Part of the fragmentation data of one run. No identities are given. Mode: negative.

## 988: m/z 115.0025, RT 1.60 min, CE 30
Mz: [71.013,113.035,115.003]
relInt: [100,1,12]

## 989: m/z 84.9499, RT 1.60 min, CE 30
Mz: [68.955,84.950]
relInt: [7,100]

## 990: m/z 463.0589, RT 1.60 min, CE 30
Mz: [82.953]
relInt: [100]

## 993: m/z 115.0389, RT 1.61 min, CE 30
Mz: [71.013]
relInt: [100]

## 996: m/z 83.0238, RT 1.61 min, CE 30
Mz: [66.958,83.024]
relInt: [100,24]

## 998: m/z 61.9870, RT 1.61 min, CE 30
Mz: [61.987]
relInt: [100]

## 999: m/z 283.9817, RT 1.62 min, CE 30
Mz: [82.953]
relInt: [100]

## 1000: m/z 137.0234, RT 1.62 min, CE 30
Mz: [93.033,137.023]
relInt: [100,31]

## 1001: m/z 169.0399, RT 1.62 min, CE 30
Mz: [82.953,84.950,109.039,122.893,134.864,169.040]
relInt: [1,2,1,2,2,100]

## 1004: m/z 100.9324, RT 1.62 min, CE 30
Mz: [58.947,59.012,73.028,100.932]
relInt: [2,3,7,100]

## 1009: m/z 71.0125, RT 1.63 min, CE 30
Mz: [53.002,68.997,71.013]
relInt: [4,1,100]

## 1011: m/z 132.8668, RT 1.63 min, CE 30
Mz: [132.867,132.897]
relInt: [100,1]

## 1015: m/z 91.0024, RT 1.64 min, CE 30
Mz: [57.590,73.126]
relInt: [77,100]

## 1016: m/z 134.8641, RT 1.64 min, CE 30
Mz: [134.839,134.864,134.894]
relInt: [1,100,2]

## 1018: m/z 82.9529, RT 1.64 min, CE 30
Mz: [66.958,82.953]
relInt: [7,100]

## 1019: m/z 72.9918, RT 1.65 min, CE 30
Mz: [50.350,72.992]
relInt: [2,100]

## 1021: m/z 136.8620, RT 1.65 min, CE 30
Mz: [93.034,93.045,136.862]
relInt: [5,19,100]

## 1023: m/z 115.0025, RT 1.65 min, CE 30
Mz: [71.013,115.003]
relInt: [100,7]

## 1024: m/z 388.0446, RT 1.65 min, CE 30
Mz: [82.953,218.053]
relInt: [100,1]

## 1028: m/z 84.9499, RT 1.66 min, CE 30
Mz: [52.960,68.955,84.950]
relInt: [1,7,100]

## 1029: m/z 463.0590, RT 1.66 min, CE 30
Mz: [82.953]
relInt: [100]

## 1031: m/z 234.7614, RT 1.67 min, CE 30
Mz: [93.045,132.867,134.864,136.862,137.035,190.944,234.761]
relInt: [7,18,100,47,4,18,36]

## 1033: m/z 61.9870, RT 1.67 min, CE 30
Mz: [61.987]
relInt: [100]

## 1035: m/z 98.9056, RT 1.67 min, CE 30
Mz: [52.901,53.002,54.011,64.902,71.013,98.906]
relInt: [2,3,2,2,21,100]

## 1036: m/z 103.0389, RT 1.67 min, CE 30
Mz: [55.018,73.028,91.105,103.039]
relInt: [1,100,1,12]

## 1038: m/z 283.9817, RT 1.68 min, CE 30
Mz: [82.953]
relInt: [100]

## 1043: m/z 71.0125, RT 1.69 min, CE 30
Mz: [53.002,65.079,71.013]
relInt: [2,1,100]

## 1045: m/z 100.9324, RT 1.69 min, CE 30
Mz: [58.025,59.013,62.083,73.028,100.932]
relInt: [2,8,2,8,100]

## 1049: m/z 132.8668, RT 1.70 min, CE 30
Mz: [115.002,129.098,132.867]
relInt: [1,1,100]

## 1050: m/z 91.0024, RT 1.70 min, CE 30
Mz: [60.243,78.111]
relInt: [82,100]

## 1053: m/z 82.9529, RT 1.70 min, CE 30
Mz: [66.958,82.953]
relInt: [7,100]

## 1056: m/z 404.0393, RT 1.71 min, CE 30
Mz: [66.958,82.953,146.060,190.051]
relInt: [1,100,1,5]

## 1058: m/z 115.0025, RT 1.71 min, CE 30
Mz: [71.013,115.003]
relInt: [100,13]

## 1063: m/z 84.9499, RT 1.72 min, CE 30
Mz: [68.955,84.950]
relInt: [7,100]

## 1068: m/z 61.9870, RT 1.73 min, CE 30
Mz: [61.987]
relInt: [100]

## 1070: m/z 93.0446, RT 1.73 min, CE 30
Mz: [56.299,57.950,66.034,93.045]
relInt: [2,2,8,100]

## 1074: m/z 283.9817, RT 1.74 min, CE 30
Mz: [82.953]
relInt: [100]

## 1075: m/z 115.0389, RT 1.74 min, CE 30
Mz: [71.013]
relInt: [100]

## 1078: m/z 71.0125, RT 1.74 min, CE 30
Mz: [53.002,61.665,64.526,71.013]
relInt: [2,1,1,100]

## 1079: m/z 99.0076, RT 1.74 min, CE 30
Mz: [71.013,99.007]
relInt: [100,38]

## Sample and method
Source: Arabidopsis thaliana
Acquired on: Thermo Q Exactive HF hybrid Orbitrap
Run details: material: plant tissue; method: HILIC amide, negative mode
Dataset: Arabidopsis Nit1 knockout metabolomics
